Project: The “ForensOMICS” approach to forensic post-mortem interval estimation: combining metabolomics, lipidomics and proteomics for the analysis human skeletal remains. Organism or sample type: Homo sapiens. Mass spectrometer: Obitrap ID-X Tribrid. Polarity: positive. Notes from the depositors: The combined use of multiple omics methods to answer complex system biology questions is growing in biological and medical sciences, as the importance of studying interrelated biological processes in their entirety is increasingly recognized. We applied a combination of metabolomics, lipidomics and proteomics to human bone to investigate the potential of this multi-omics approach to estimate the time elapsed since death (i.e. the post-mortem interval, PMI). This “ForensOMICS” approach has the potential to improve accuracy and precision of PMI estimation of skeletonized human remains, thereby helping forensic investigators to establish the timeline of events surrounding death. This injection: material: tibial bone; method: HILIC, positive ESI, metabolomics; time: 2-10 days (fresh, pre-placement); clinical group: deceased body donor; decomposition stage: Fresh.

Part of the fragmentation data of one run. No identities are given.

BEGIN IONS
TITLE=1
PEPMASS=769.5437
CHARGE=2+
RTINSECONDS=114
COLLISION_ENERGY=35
133.085 999
173.459 284
177.111 490
221.137 264
341.340 160
385.367 103
761.529 125
762.033 199
1169.853 103
1257.902 103
END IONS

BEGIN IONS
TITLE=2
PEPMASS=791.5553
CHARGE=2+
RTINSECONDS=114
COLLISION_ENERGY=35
133.085 999
134.089 133
173.455 165
173.464 628
177.111 487
221.137 349
341.340 143
783.547 180
784.050 153
1346.963 142
END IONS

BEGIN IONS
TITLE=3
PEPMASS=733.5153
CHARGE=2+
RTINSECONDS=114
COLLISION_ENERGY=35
133.085 999
173.457 493
173.467 206
177.111 523
199.124 133
221.137 178
309.189 115
313.309 121
725.505 140
1004.613 131
END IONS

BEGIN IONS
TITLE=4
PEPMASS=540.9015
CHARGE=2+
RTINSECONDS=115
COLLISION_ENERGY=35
117.090 96
133.085 999
173.462 648
177.111 426
199.124 128
221.137 293
327.200 150
406.247 104
523.421 107
635.381 132
END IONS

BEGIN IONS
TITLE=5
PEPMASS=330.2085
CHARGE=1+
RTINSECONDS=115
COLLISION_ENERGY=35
60.062 306
67.054 331
93.069 473
97.101 364
98.984 986
115.127 334
125.096 395
277.215 999
END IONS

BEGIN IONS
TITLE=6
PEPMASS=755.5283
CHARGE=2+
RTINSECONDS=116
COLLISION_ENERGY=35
131.070 113
133.085 999
173.459 465
177.111 469
221.137 234
313.309 147
353.216 126
747.515 144
755.528 248
1004.612 108
END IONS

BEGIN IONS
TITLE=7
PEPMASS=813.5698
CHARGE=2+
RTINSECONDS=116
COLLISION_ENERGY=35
177.111 999
199.124 392
221.137 730
265.163 227
341.341 308
385.367 253
805.558 615
813.570 682
1136.693 234
1257.898 233
END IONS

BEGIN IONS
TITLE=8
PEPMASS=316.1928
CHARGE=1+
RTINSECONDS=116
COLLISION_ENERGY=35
62.009 93
66.353 99
77.640 99
111.820 96
126.503 97
137.022 103
173.460 999
178.419 111
183.364 100
195.265 98
END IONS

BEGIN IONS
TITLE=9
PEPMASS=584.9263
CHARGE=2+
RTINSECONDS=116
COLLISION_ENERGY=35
116.052 128
117.090 156
133.085 999
147.355 156
172.114 354
173.460 185
177.111 538
199.124 131
221.137 251
1124.817 196
END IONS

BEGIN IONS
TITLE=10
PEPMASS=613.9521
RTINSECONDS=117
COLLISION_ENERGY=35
89.059 999
99.047 318
133.085 678
282.937 367
419.765 346
END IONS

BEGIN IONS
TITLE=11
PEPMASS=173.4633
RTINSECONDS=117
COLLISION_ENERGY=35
52.760 81
64.866 74
64.896 72
83.424 69
122.330 87
135.375 77
154.150 78
173.463 999
END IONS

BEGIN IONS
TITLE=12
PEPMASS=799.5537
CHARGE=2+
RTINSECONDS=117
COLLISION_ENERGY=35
133.085 999
173.456 738
173.466 528
175.096 133
177.111 531
221.137 206
313.309 164
791.538 253
799.556 296
1361.944 125
END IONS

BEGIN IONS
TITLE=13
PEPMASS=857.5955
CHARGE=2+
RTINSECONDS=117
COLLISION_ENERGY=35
147.343 567
147.351 640
147.361 784
147.369 553
147.380 415
173.460 999
177.111 854
654.965 432
1028.846 415
1192.863 422
END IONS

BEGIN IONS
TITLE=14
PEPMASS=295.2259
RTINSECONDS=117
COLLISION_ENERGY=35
67.054 435
69.069 445
79.054 348
81.069 703
91.054 351
93.069 660
95.085 572
109.064 337
133.101 332
277.215 999
END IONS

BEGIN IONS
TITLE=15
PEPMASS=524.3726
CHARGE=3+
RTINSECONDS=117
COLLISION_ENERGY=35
133.085 999
173.460 125
177.111 505
199.124 244
221.137 299
243.150 123
265.163 131
313.309 123
353.216 129
507.423 159
END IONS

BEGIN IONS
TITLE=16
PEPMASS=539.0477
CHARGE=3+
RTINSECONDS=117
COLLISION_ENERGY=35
147.350 203
147.358 218
147.368 228
173.463 288
177.111 999
199.124 266
221.137 788
243.150 244
309.190 244
313.309 246
END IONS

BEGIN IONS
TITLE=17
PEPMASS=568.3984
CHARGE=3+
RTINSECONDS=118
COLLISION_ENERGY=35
173.464 125
177.111 999
199.125 178
221.137 461
229.651 130
265.163 136
313.309 174
353.216 193
357.335 166
591.358 127
END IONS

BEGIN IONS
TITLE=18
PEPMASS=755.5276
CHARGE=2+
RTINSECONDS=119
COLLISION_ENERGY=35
133.085 999
173.457 283
173.466 164
177.111 603
221.137 294
313.309 202
357.336 113
747.517 195
755.527 338
1272.887 118
END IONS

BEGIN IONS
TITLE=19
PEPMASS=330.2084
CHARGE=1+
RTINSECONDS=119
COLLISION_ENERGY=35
66.032 296
96.131 373
98.984 999
163.079 339
196.922 337
315.115 355
320.183 331
END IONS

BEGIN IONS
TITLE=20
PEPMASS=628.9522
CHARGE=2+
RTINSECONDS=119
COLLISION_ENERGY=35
117.090 134
131.069 109
133.085 999
173.460 303
177.111 439
199.124 89
221.137 291
341.341 94
1212.869 260
1213.881 102
END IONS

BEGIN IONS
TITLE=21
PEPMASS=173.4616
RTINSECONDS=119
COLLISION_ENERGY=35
54.943 918
59.066 864
74.901 832
131.085 999
END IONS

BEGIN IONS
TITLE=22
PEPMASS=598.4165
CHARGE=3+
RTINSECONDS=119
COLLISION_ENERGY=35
173.462 999
177.111 160
185.592 84
199.124 121
221.137 178
307.218 89
404.390 99
440.389 109
518.706 91
980.421 88
END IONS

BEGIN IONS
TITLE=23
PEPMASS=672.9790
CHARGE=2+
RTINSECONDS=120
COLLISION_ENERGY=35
133.085 861
173.454 219
173.464 999
177.111 384
221.137 242
225.956 90
498.929 88
767.457 96
811.489 95
1300.921 113
END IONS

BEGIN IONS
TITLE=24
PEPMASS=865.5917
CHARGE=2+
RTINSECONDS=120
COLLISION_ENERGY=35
147.354 225
147.364 271
147.372 193
173.461 343
177.111 434
221.137 384
357.336 176
857.077 358
865.598 999
1493.007 335
END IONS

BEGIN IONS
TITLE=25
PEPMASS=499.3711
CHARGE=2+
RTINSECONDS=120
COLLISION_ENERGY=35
105.069 459
133.085 469
166.405 175
173.460 999
311.362 216
393.360 195
524.475 230
578.308 188
707.738 200
927.300 195
END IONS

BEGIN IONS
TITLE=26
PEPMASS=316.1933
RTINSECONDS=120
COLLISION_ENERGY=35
104.862 837
106.918 857
117.844 853
142.863 886
201.825 999
215.789 746
233.755 989
END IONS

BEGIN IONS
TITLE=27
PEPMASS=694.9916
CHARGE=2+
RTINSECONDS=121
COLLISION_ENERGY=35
133.085 999
173.456 372
173.466 317
177.111 371
199.125 154
221.137 290
309.189 148
916.556 114
1036.764 95
1344.946 205
END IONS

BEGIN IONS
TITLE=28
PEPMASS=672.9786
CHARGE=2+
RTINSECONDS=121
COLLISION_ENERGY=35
133.085 505
173.460 999
177.111 183
221.138 176
293.271 85
454.295 97
594.212 82
689.686 79
1300.924 131
1301.927 239
END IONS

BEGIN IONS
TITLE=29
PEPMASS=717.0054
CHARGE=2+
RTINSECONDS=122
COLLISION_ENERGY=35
133.085 999
173.462 195
175.095 97
177.111 355
199.124 179
221.138 242
265.164 111
341.340 191
353.216 129
1388.976 300
END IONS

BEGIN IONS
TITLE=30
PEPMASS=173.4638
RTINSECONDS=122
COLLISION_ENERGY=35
50.456 517
63.617 557
67.575 571
72.108 516
93.299 533
107.826 475
109.424 527
152.583 485
160.581 503
173.466 999
END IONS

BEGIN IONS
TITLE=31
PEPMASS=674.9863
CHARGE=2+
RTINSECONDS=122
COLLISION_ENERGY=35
133.085 704
173.463 999
177.112 275
199.124 119
221.138 122
283.261 210
459.735 102
876.624 147
885.331 122
1316.162 110
END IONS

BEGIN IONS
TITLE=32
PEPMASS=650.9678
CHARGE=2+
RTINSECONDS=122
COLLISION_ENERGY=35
133.085 999
147.355 204
147.365 216
147.375 141
173.458 144
177.111 434
221.137 303
326.160 130
385.368 125
528.766 133
END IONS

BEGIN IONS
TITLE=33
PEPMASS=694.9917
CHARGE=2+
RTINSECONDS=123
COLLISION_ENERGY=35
133.085 999
147.354 139
147.364 152
177.111 495
221.137 323
283.173 124
283.261 162
568.852 122
679.408 304
1345.949 228
END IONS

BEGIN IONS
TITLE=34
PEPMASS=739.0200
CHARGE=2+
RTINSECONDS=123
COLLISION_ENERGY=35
133.085 804
173.459 999
173.468 129
177.111 425
221.138 275
297.314 81
320.524 77
371.227 105
632.625 77
1433.003 188
END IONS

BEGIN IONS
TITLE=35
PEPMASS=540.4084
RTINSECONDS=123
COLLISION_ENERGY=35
71.085 399
85.101 223
87.043 254
89.059 771
103.038 999
133.085 645
147.065 204
227.200 308
341.180 526
523.379 306
END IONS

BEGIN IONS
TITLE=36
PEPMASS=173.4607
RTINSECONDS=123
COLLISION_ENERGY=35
61.915 873
67.054 999
109.101 955
115.066 999
153.074 809
END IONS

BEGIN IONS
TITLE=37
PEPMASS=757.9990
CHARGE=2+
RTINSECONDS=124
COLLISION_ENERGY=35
133.085 439
173.455 212
173.464 999
299.061 227
553.372 225
757.997 427
788.653 188
937.492 287
1025.548 197
1233.815 239
END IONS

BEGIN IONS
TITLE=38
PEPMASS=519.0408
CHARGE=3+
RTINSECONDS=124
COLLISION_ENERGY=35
133.085 999
155.098 69
173.460 99
177.111 454
199.124 181
221.137 288
243.151 81
309.189 73
341.340 72
635.382 76
END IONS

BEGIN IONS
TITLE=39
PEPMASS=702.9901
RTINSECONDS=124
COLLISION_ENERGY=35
85.101 126
89.060 999
108.933 117
133.086 254
149.847 132
156.944 141
159.115 122
177.112 200
221.138 131
364.145 132
END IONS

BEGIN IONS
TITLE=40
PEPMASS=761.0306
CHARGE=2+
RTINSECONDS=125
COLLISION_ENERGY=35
133.085 999
173.456 752
173.466 565
177.111 400
222.975 126
312.643 151
341.340 225
385.366 146
399.181 143
403.753 161
END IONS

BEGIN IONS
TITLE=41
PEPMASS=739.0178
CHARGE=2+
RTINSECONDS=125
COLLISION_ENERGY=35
133.085 661
173.461 999
175.096 120
177.111 417
221.137 146
765.369 88
1170.512 101
1244.125 84
1266.480 103
1432.994 256
END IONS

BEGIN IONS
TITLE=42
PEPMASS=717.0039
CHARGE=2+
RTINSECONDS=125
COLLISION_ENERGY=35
133.085 999
147.347 189
147.356 296
147.376 186
173.461 197
177.111 501
476.769 194
584.100 193
850.254 244
1086.310 245
END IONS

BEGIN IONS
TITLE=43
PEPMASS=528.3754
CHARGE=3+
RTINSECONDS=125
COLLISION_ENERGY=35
133.085 999
155.098 138
173.457 242
173.466 86
177.111 430
199.125 172
221.137 331
547.328 74
635.386 87
1049.634 80
END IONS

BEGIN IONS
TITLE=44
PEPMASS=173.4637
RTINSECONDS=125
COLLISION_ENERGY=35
51.922 706
55.054 722
67.054 999
139.136 613
END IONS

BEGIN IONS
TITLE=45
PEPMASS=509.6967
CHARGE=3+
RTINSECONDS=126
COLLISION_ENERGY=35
133.085 999
173.455 221
173.465 354
177.111 501
199.124 150
221.138 341
243.150 116
313.309 156
591.356 89
635.382 102
END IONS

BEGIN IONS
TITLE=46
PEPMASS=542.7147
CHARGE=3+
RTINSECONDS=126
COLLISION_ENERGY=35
173.460 999
177.111 396
199.125 226
221.137 184
244.776 77
253.155 81
291.100 76
325.365 78
538.609 77
635.383 75
END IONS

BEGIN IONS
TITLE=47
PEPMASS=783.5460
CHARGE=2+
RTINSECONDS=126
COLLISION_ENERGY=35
133.086 999
173.460 568
177.112 493
221.138 170
435.575 165
711.579 135
884.848 134
1521.051 629
1522.058 291
1542.999 176
END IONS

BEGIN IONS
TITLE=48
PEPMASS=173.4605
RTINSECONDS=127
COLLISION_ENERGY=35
56.656 105
66.282 84
67.054 96
75.470 93
76.755 85
80.075 87
107.352 86
108.813 97
157.444 85
173.460 999
END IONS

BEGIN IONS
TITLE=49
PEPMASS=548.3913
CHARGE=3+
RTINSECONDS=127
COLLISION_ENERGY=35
173.462 630
177.111 999
178.115 283
199.124 327
221.138 691
221.639 190
265.163 209
341.340 221
342.343 166
591.360 165
END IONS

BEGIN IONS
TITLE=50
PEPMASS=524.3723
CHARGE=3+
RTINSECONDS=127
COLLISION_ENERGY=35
133.085 999
134.089 146
173.460 228
177.111 491
178.115 112
199.124 180
221.138 260
221.639 93
222.140 82
283.174 85
END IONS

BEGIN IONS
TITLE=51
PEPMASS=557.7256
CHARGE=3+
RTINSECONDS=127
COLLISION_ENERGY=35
159.963 75
173.463 999
177.111 350
221.138 277
251.663 85
269.151 106
696.435 82
744.488 83
828.517 76
992.600 116
END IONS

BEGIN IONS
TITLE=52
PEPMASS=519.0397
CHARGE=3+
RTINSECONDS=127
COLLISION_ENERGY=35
133.085 999
173.460 487
177.112 409
199.125 159
221.138 260
380.331 113
558.483 122
575.166 125
685.691 115
1269.838 124
END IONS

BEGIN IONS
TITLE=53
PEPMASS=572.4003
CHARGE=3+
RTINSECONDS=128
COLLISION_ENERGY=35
173.457 268
177.111 999
199.124 268
221.137 659
243.151 261
251.664 166
265.163 142
341.340 267
353.217 149
385.366 160
END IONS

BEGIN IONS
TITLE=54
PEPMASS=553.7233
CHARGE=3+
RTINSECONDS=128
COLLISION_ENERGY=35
173.465 148
177.112 999
178.115 202
199.125 299
199.626 160
221.138 516
221.640 138
222.141 122
313.310 155
357.336 119
END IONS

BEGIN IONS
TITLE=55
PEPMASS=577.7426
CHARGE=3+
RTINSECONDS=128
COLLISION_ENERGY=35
173.458 949
173.468 211
175.096 209
177.111 999
178.115 260
199.125 214
199.626 154
221.138 314
265.163 171
1036.627 193
END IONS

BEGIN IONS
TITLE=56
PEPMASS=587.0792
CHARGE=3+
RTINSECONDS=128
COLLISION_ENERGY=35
173.454 233
173.464 999
177.111 646
199.124 277
221.138 502
265.164 153
353.216 167
578.909 117
635.383 123
1339.925 117
END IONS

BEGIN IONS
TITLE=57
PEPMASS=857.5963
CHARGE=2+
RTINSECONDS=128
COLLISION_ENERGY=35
177.111 407
221.137 245
385.368 253
859.600 999
860.086 881
860.663 504
1273.725 279
1349.911 221
1393.929 213
1437.952 210
END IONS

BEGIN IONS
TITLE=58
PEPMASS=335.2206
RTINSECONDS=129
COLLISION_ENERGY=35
67.054 635
69.070 656
81.033 460
81.070 550
91.054 999
93.069 441
120.080 709
151.111 585
299.200 478
317.211 671
END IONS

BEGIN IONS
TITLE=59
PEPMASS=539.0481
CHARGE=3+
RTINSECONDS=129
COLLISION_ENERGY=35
134.089 282
173.456 254
173.466 232
177.111 999
178.115 185
199.125 239
221.138 499
222.141 170
243.150 160
327.201 210
END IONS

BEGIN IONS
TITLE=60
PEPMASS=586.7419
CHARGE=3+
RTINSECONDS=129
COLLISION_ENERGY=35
146.093 200
173.455 451
173.465 978
177.111 999
199.124 176
221.137 544
229.649 183
254.523 192
745.288 191
1063.223 179
END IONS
